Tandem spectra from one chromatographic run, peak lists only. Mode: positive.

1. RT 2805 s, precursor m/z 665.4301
471.372|1%
541.545|4%
553.351|3%
591.437|12%
609.430|35%
647.526|100%
648.500|2%

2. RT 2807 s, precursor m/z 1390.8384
726.618|74%
772.554|50%
874.443|66%
1067.794|28%
1197.052|53%
1231.059|26%
1245.808|36%
1303.224|28%
1324.603|100%
1329.948|66%
1331.375|65%
1363.335|24%
1367.498|33%
1373.122|63%

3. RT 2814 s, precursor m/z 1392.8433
512.295|17%
707.102|11%
728.806|9%
1056.739|16%
1096.882|14%
1124.176|25%
1124.898|16%
1137.265|10%
1138.383|22%
1247.790|12%
1249.953|14%
1296.284|10%
1320.346|100%
1321.052|12%

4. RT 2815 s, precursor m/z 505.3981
181.071|9%
291.769|10%
325.337|10%
335.300|8%
346.264|11%
365.319|10%
408.371|9%
447.418|28%
449.531|7%
469.316|15%
487.519|100%
488.597|17%
496.012|8%
497.049|30%

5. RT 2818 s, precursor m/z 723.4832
99.005|1%
105.069|1%
146.982|35%
182.867|1%
184.073|9%
192.929|1%
363.244|2%
500.481|9%
516.786|1%
536.337|1%
540.474|100%
664.466|6%
679.569|1%
705.632|1%

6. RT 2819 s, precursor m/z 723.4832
362.345|2%
363.180|2%
540.595|4%
625.545|1%
664.506|100%
665.483|4%
705.654|4%
706.576|2%

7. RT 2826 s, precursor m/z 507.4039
211.062|4%
225.077|5%
253.098|5%
447.408|11%
448.540|6%
449.893|19%
451.121|6%
461.492|7%
462.472|7%
471.486|12%
477.343|4%
488.698|8%
489.462|100%
490.442|17%

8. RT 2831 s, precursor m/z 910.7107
94.964|5%
184.073|8%
203.050|5%
282.345|5%
282.772|5%
283.019|100%
284.023|16%
311.020|5%
337.925|5%
398.956|5%
567.812|5%
628.542|12%
650.525|6%
828.422|4%

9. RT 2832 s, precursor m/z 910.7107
283.052|61%
311.358|10%
628.667|30%
629.469|9%
649.688|29%
650.692|100%
651.639|40%
668.615|10%
725.719|10%
726.711|18%
850.607|18%
852.607|22%
892.762|30%
893.773|29%

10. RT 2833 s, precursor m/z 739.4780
184.024|91%
211.085|27%
265.261|76%
285.274|22%
303.329|51%
321.289|20%
419.371|22%
457.332|38%
475.431|25%
521.592|34%
603.722|100%
679.430|25%
680.544|40%
721.682|71%

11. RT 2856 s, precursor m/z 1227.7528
366.161|27%
719.697|15%
841.675|21%
859.479|13%
862.652|11%
889.707|12%
903.821|16%
914.701|15%
945.980|21%
971.027|13%
1065.794|29%
1169.536|13%
1196.551|16%
1209.794|100%

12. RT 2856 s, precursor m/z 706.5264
125.000|3%
184.073|100%
185.077|24%
186.078|11%

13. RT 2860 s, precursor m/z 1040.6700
518.624|4%
536.564|29%
554.423|4%
561.488|3%
593.098|3%
698.718|8%
847.603|2%
860.689|15%
878.481|15%
955.588|3%
993.277|3%
1008.696|2%
1022.663|100%
1023.566|9%

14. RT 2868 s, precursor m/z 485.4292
149.060|43%
155.138|15%
329.172|62%
329.353|15%
330.176|100%
343.185|49%
344.191|100%
429.258|26%
466.501|22%

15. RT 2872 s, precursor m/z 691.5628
125.000|1%
184.073|100%
185.077|27%
186.078|13%

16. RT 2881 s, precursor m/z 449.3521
99.074|23%
141.068|93%
142.055|68%
148.941|82%
150.037|57%
150.949|35%
166.924|20%
167.980|19%
289.146|40%
290.168|83%
291.125|88%
308.201|78%
309.187|100%
431.503|48%

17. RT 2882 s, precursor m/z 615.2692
239.182|30%
240.191|12%
241.235|12%
270.250|4%
327.277|52%
328.282|52%
329.311|8%
340.044|8%
341.120|7%
341.994|12%
557.380|3%
596.637|13%
597.615|20%
598.256|100%

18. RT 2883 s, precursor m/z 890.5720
286.952|100%
288.073|19%
608.389|20%
648.793|15%
649.701|15%
784.594|12%
803.757|18%
813.599|13%
830.482|12%
831.680|13%
832.831|21%
872.212|18%
872.881|75%
873.681|30%

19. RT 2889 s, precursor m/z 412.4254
96.098|9%
109.101|13%
130.875|8%
172.031|9%
179.830|9%
189.016|23%
255.317|9%
282.310|11%
287.244|9%
300.326|100%
300.905|8%
301.141|76%
338.376|13%
394.403|37%

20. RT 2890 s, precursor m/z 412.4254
217.084|7%
217.923|9%
300.354|50%
301.162|39%
338.369|11%
342.364|14%
352.292|19%
353.258|7%
354.299|8%
366.387|12%
376.436|9%
377.427|19%
394.393|100%
395.331|68%

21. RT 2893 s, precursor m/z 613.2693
239.195|52%
269.270|1%
327.338|18%
340.046|26%
593.556|3%
594.939|10%
596.235|100%

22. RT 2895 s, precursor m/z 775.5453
98.984|2%
103.080|1%
125.000|2%
184.073|100%
185.077|12%
339.290|12%
398.332|1%
576.503|4%
590.513|3%
594.758|2%
683.995|2%
741.091|1%
761.709|1%
775.547|2%

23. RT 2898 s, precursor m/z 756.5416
184.018|100%
184.981|26%
186.021|12%
528.565|2%
602.650|1%
615.678|11%
643.432|1%
680.681|8%
696.592|2%
697.570|10%
698.602|7%
737.897|2%
738.764|5%
748.198|1%

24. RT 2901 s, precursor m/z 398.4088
170.211|8%
198.234|7%
199.118|8%
255.203|5%
299.127|68%
325.331|9%
338.324|20%
343.261|5%
354.426|14%
362.246|9%
363.340|7%
370.455|73%
380.401|100%
381.362|35%

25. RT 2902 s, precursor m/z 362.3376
138.007|15%
199.249|9%
288.328|9%
298.179|15%
302.307|9%
303.262|17%
327.349|10%
333.310|15%
343.277|19%
344.363|100%
345.218|11%

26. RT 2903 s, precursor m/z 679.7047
125.000|1%
184.073|62%
185.077|10%
340.357|100%

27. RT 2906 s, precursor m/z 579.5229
135.000|11%
137.007|7%
151.118|8%
239.183|41%
240.190|38%
247.251|17%
248.219|20%
265.214|100%
266.209|96%
267.181|16%
321.367|18%
322.288|28%
504.658|22%
561.577|9%

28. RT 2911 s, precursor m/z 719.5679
183.952|100%
184.803|1%
701.569|17%

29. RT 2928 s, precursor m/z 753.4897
95.085|2%
125.000|4%
146.982|85%
147.985|3%
184.073|100%
185.077|9%
195.036|3%
439.222|2%
547.471|11%
548.475|29%
569.453|17%
570.457|42%
693.442|2%
694.445|6%

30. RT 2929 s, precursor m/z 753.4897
183.996|9%
184.963|1%
361.246|1%
393.341|1%
569.540|16%
570.533|17%
612.660|2%
693.504|100%
694.521|100%
695.460|3%
706.614|3%
734.777|1%
735.640|3%

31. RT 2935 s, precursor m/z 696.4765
184.073|47%
185.077|23%
186.077|25%
480.238|14%
481.247|12%
527.255|38%
528.259|100%
536.299|23%
567.320|16%
583.318|14%
584.322|72%
592.363|32%
640.388|20%
648.427|22%

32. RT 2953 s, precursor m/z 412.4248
217.185|6%
282.342|10%
300.342|41%
301.202|36%
338.413|24%
351.394|11%
352.392|12%
354.355|8%
367.364|24%
371.223|5%
380.416|6%
393.477|5%
394.378|100%
395.395|36%

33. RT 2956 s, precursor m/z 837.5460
184.073|100%
184.122|4%
185.077|12%
377.083|5%
425.245|4%
469.849|4%
487.753|4%
508.977|4%
592.178|4%
604.611|4%
630.926|5%
643.462|5%
652.534|11%
777.616|5%

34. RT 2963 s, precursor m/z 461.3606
83.059|4%
85.031|33%
99.033|36%
113.035|9%
141.021|70%
148.918|12%
155.043|61%
166.940|2%
289.068|100%
303.091|86%
307.156|28%
321.182|28%
403.317|1%
443.401|6%

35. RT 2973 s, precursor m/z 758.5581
183.996|100%
184.965|23%
185.955|11%
496.307|1%
503.317|1%
617.574|1%
699.611|3%
740.697|4%

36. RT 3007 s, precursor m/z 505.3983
253.172|3%
445.421|6%
446.484|4%
447.530|11%
459.553|6%
463.493|4%
469.480|10%
470.493|4%
473.273|4%
477.487|4%
487.455|100%
488.410|35%
489.337|6%
497.136|13%

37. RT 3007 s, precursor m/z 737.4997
95.085|4%
119.085|5%
121.101|4%
133.101|4%
135.117|4%
184.073|100%
185.077|5%
203.179|8%
237.221|6%
311.258|42%
330.279|4%
365.269|3%
597.487|53%
640.444|8%

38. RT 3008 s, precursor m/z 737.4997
104.107|1%
125.000|2%
184.073|100%
185.077|14%
299.144|1%
327.175|2%
605.378|1%
639.440|17%
661.438|1%

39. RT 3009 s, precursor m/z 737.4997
183.959|100%
184.939|11%
453.215|1%
471.142|1%
481.329|2%
639.494|53%
640.134|2%
661.663|1%
677.597|2%
678.746|1%
679.519|15%
718.669|2%
719.712|3%
720.755|2%

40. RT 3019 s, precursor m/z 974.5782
218.175|17%
579.932|12%
627.733|100%
717.721|11%
780.828|23%
789.804|27%
802.946|10%
892.806|11%
897.580|12%
898.887|12%
910.802|19%
916.795|20%
938.707|16%
956.700|69%

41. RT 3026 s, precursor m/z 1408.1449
367.217|2%
685.717|2%
686.731|3%
703.810|86%
704.712|100%
705.669|22%
717.673|3%
718.731|4%
719.739|1%
807.818|1%
886.210|5%
886.963|54%
887.804|67%
888.727|21%

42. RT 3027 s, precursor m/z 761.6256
183.979|100%
185.040|14%
500.157|3%
505.309|3%
575.601|2%
576.651|15%
603.302|2%
620.707|4%
663.572|7%
664.790|3%
701.738|3%
702.644|12%
703.667|8%
743.699|5%

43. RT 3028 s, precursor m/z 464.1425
122.875|3%
147.066|5%
149.045|20%
151.041|8%
262.748|3%
341.017|16%
342.019|16%
343.015|100%
359.029|12%
360.028|9%
361.026|63%
411.728|3%
423.116|3%
431.087|28%

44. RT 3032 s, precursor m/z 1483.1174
685.586|2%
686.635|2%
703.604|49%
704.626|40%
717.689|3%
718.619|3%
780.603|64%
781.600|74%
794.616|6%
795.628|7%
883.772|1%
963.641|74%
964.654|100%
1424.993|2%

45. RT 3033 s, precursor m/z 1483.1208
685.658|2%
703.641|45%
717.713|3%
780.631|79%
794.666|8%
883.828|1%
886.694|2%
904.681|2%
963.702|100%
1424.227|1%

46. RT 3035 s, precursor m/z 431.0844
341.027|18%
342.051|18%
343.016|100%
358.966|2%
360.049|3%
360.998|14%

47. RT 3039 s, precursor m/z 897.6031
91.031|5%
174.144|6%
184.073|8%
203.051|6%
265.124|7%
283.019|100%
360.180|6%
458.369|7%
500.314|6%
535.583|6%
615.528|15%
637.520|14%
850.775|7%
875.218|7%

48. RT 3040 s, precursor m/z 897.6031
283.021|31%
284.086|5%
615.686|15%
623.420|5%
627.298|5%
637.673|100%
638.650|18%
703.706|34%
712.552|18%
713.719|6%
755.063|4%
780.621|4%
879.822|19%
880.798|5%

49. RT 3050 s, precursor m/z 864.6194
520.676|3%
521.597|8%
522.610|7%
540.691|14%
604.675|3%
651.728|2%
653.592|100%
654.348|2%
677.630|2%
679.531|19%
702.745|3%
782.602|2%
806.742|33%
846.737|44%

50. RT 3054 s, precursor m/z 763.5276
183.988|2%
577.608|11%
578.572|100%
579.204|3%
622.657|1%
665.522|12%

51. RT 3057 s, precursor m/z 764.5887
125.000|7%
184.073|100%
185.078|10%
198.093|2%
213.228|2%
299.160|2%
327.154|8%
347.186|5%
350.061|2%
443.439|2%
530.879|2%
582.433|5%
662.319|2%
667.456|22%

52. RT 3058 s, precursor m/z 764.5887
184.002|4%
578.587|3%
579.667|2%
580.621|8%
582.538|1%
623.765|1%
624.670|13%
667.573|13%
706.768|10%
707.637|100%

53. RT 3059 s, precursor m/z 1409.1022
685.688|2%
703.728|61%
704.721|28%
706.652|75%
707.632|30%
717.724|4%
718.719|1%
720.661|9%
721.673|4%
809.712|2%
830.616|1%
886.703|2%
889.711|100%
890.692|49%

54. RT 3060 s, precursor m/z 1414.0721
706.769|97%
707.635|100%
708.587|22%
720.701|13%
721.670|16%
722.667|4%
791.844|1%
792.741|1%
889.704|5%
890.734|7%
891.718|2%
1354.122|4%
1355.146|2%

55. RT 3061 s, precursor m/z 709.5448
125.000|3%
184.073|100%
185.077|35%
186.078|27%
187.081|3%

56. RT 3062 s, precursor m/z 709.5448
184.018|100%
185.003|35%
186.019|19%
187.089|1%

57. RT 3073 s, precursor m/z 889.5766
109.101|4%
184.073|100%
243.028|4%
243.130|3%
267.262|3%
271.243|4%
271.719|4%
289.253|14%
312.023|3%
317.062|8%
341.304|10%
345.279|13%
586.089|3%
629.552|13%

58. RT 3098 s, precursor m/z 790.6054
183.977|30%
591.637|3%
603.626|9%
604.708|15%
605.643|81%
649.581|38%
692.548|8%
730.667|1%
731.729|3%
732.630|100%
772.678|5%

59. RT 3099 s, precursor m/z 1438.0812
706.685|93%
707.632|8%
720.698|13%
721.702|1%
732.682|100%
733.631|9%
746.689|14%
747.751|1%
791.724|1%
817.782|1%
889.698|6%
915.718|7%
916.764|1%
1379.120|6%

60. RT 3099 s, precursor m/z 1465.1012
732.736|96%
733.593|100%
734.557|10%
746.685|13%
747.664|14%
748.661|2%
818.704|1%
915.679|5%
916.695|6%
1406.113|5%
1407.165|1%

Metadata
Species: Homo sapiens
Instrument: LTQ Orbitrap Velos
Sample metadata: treatment: icMERS-CoV infection; time: 0 hours; material: Calu-3 2B4 cells; method: lipidomics, positive mode
Data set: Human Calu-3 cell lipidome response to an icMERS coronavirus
